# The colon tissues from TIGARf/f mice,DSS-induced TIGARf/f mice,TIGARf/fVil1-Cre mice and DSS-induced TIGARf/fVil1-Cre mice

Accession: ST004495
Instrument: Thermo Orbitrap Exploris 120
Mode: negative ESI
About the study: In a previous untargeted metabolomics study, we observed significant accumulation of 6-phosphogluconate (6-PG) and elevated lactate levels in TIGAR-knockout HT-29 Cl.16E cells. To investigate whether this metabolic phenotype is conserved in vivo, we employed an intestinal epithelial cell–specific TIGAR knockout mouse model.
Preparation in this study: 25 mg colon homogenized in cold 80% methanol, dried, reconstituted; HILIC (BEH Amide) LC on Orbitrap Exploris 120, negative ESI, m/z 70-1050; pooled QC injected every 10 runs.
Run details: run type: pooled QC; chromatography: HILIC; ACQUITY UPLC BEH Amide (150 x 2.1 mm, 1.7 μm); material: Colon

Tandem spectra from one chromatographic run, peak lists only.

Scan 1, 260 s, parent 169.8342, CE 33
169.834 ; intensité 68.1
150.881 ; intensité 2.1
134.865 ; intensité 100.0
132.868 ; intensité 30.6
85.005 ; intensité 3.9

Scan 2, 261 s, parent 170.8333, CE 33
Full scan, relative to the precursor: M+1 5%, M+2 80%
171.103 ; intensité 0.5
170.833 ; intensité 100.0
170.795 ; intensité 0.8

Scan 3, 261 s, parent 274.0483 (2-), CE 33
383.076 ; intensité 4.8
335.778 ; intensité 3.6
284.070 ; intensité 4.6
274.048 ; intensité 44.4
210.136 ; intensité 3.8
203.087 ; intensité 42.1
202.079 ; intensité 100.0
178.028 ; intensité 17.4
134.842 ; intensité 3.2
121.030 ; intensité 28.8
120.021 ; intensité 17.0
84.314 ; intensité 3.2
82.006 ; intensité 12.4
81.555 ; intensité 3.4
53.202 ; intensité 4.1
50.841 ; intensité 3.7

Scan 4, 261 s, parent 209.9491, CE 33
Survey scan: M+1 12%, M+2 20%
209.950 ; intensité 74.1
203.086 ; intensité 51.8
202.079 ; intensité 100.0
179.935 ; intensité 4.6
92.990 ; intensité 4.0
84.991 ; intensité 23.7
61.988 ; intensité 72.4
59.002 ; intensité 3.4

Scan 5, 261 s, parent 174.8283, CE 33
174.828 ; intensité 100.0
132.982 ; intensité 0.8
59.014 ; intensité 1.6

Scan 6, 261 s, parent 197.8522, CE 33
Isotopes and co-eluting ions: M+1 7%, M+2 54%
197.852 ; intensité 34.4
61.988 ; intensité 100.0

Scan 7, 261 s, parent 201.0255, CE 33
201.025 ; intensité 57.6
159.014 ; intensité 2.6
157.036 ; intensité 5.2
141.932 ; intensité 1.1
61.988 ; intensité 22.3
59.014 ; intensité 100.0

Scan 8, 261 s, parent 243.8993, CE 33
243.899 ; intensité 66.5
203.086 ; intensité 45.0
202.103 ; intensité 3.5
202.079 ; intensité 84.5
201.071 ; intensité 4.5
197.906 ; intensité 21.3
61.988 ; intensité 100.0
59.014 ; intensité 16.8

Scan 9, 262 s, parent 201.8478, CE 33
201.848 ; intensité 35.6
142.928 ; intensité 1.0
63.993 ; intensité 1.5
61.988 ; intensité 100.0
60.017 ; intensité 1.6
59.014 ; intensité 17.9

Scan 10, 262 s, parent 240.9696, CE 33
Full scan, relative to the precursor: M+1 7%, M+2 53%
240.969 ; intensité 25.5
203.087 ; intensité 27.3
202.079 ; intensité 50.4
201.071 ; intensité 3.3
197.154 ; intensité 2.3
196.980 ; intensité 7.6
155.980 ; intensité 2.0
65.973 ; intensité 1.6
61.988 ; intensité 4.9
59.014 ; intensité 100.0

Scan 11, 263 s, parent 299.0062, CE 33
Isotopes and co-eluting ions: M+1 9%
299.007 ; intensité 2.7
277.029 ; intensité 1.7
217.003 ; intensité 100.0
203.087 ; intensité 29.7
202.079 ; intensité 56.8
201.071 ; intensité 2.5
180.219 ; intensité 2.0
174.992 ; intensité 17.6
59.014 ; intensité 45.9

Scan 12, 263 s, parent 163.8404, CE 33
163.840 ; intensité 100.0
